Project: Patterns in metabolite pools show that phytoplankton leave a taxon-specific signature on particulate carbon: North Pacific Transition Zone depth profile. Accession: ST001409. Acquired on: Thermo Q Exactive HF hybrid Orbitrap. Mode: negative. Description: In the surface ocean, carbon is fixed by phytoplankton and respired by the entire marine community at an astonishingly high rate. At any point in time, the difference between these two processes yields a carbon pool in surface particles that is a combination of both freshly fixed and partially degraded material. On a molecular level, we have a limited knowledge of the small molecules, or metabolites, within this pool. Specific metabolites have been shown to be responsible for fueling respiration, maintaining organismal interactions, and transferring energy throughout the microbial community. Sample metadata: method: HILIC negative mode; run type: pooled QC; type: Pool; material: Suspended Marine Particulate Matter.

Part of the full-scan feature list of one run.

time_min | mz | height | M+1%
13.29 | 64.000 | 1.5e5 | -
13.31 | 127.896 | 3.6e5 | -
13.34 | 180.813 | 8.7e4 | -
13.35 | 228.932 | 1.8e5 | -
13.35 | 145.013 | 1.6e5 | -
13.35 | 124.051 | 1.4e5 | -
13.37 | 61.036 | 3.7e5 | -
13.37 | 74.961 | 1.4e5 | -
13.38 | 168.050 | 1.0e5 | -
13.43 | 60.957 | 2.9e5 | -
13.43 | 122.967 | 1.1e5 | -
13.43 | 118.903 | 8.7e4 | -
13.45 | 107.043 | 1.9e5 | -
13.45 | 122.035 | 1.8e5 | -
13.45 | 105.045 | 1.6e5 | -
13.45 | 99.969 | 1.1e5 | -
13.45 | 116.906 | 9.8e4 | -
13.46 | 226.055 | 9.7e4 | -
13.49 | 80.011 | 1.6e5 | -
13.55 | 175.062 | 1.5e5 | -
13.55 | 72.992 | 1.2e5 | -
13.57 | 132.056 | 4.0e5 | -
13.57 | 145.051 | 2.8e5 | -
13.57 | 92.024 | 2.7e5 | -
13.57 | 118.040 | 1.8e5 | -
13.57 | 121.051 | 1.7e5 | -
13.57 | 213.073 | 9.6e4 | -
13.58 | 130.040 | 1.4e5 | -
13.58 | 165.019 | 1.3e5 | -
13.60 | 166.957 | 1.5e5 | -
13.60 | 98.024 | 1.0e5 | -
13.60 | 256.891 | 9.4e4 | -
13.62 | 60.979 | 1.8e5 | -
13.63 | 61.027 | 4.0e5 | -
13.63 | 98.973 | 1.8e5 | -
13.65 | 60.975 | 2.1e5 | -
13.65 | 96.959 | 2.0e5 | -
13.66 | 138.019 | 1.8e5 | -
13.68 | 103.003 | 2.7e5 | -
13.69 | 168.050 | 1.4e5 | -
13.69 | 256.237 | 1.2e5 | -
13.69 | 180.813 | 1.1e5 | -
13.71 | 136.051 | 3.0e5 | -
13.71 | 120.056 | 2.7e5 | -
13.71 | 171.067 | 2.6e5 | -
13.71 | 123.055 | 2.5e5 | -
13.71 | 82.040 | 2.1e5 | -
13.71 | 81.045 | 2.0e5 | -
13.71 | 150.067 | 1.5e5 | -
13.71 | 125.035 | 1.5e5 | -
13.71 | 121.044 | 1.4e5 | -
13.71 | 99.969 | 9.6e4 | -
13.72 | 86.024 | 1.5e5 | -
13.72 | 88.003 | 1.3e5 | -
13.72 | 224.013 | 8.9e4 | -
13.72 | 226.054 | 8.8e4 | -
13.74 | 227.558 | 1.9e5 | -
13.74 | 199.170 | 1.3e5 | -
13.75 | 115.003 | 2.8e5 | -
13.78 | 129.091 | 2.1e5 | -
13.78 | 312.012 | 1.6e5 | -
13.78 | 350.868 | 1.5e5 | -
13.78 | 272.019 | 1.1e5 | -
13.80 | 61.008 | 1.7e5 | -
13.80 | 158.008 | 1.1e5 | -
13.82 | 256.891 | 1.3e5 | -
13.83 | 212.835 | 3.8e5 | -
13.86 | 82.040 | 1.2e5 | -
13.88 | 105.935 | 1.1e5 | -
13.89 | 98.024 | 1.3e5 | -
13.89 | 213.073 | 1.1e5 | -
13.89 | 224.013 | 1.0e5 | -
13.91 | 88.003 | 1.1e5 | -
13.91 | 117.018 | 9.4e4 | -
13.92 | 100.985 | 3.5e5 | -
13.92 | 188.939 | 1.8e5 | -
13.94 | 60.974 | 1.9e5 | -
13.94 | 167.057 | 1.8e5 | -
13.94 | 101.035 | 1.8e5 | -
13.94 | 111.019 | 1.2e5 | -
13.94 | 121.044 | 1.2e5 | -
13.94 | 142.916 | 1.1e5 | -
13.97 | 196.935 | 1.2e5 | -
13.99 | 140.918 | 1.4e5 | -
13.99 | 143.071 | 1.1e5 | -
14.05 | 129.055 | 2.1e5 | -
14.06 | 61.027 | 3.8e5 | -
14.06 | 227.557 | 2.3e5 | -
14.06 | 86.024 | 1.5e5 | -
14.08 | 61.002 | 3.6e5 | -
14.08 | 89.023 | 2.6e5 | -
14.09 | 118.903 | 1.1e5 | -
14.11 | 60.974 | 1.6e5 | -
14.11 | 199.170 | 1.2e5 | -
14.12 | 162.960 | 3.8e5 | -
14.12 | 61.009 | 1.5e5 | -
14.12 | 256.891 | 1.4e5 | -
14.12 | 91.039 | 1.1e5 | -
14.16 | 262.908 | 2.8e5 | -
14.16 | 121.051 | 1.6e5 | -
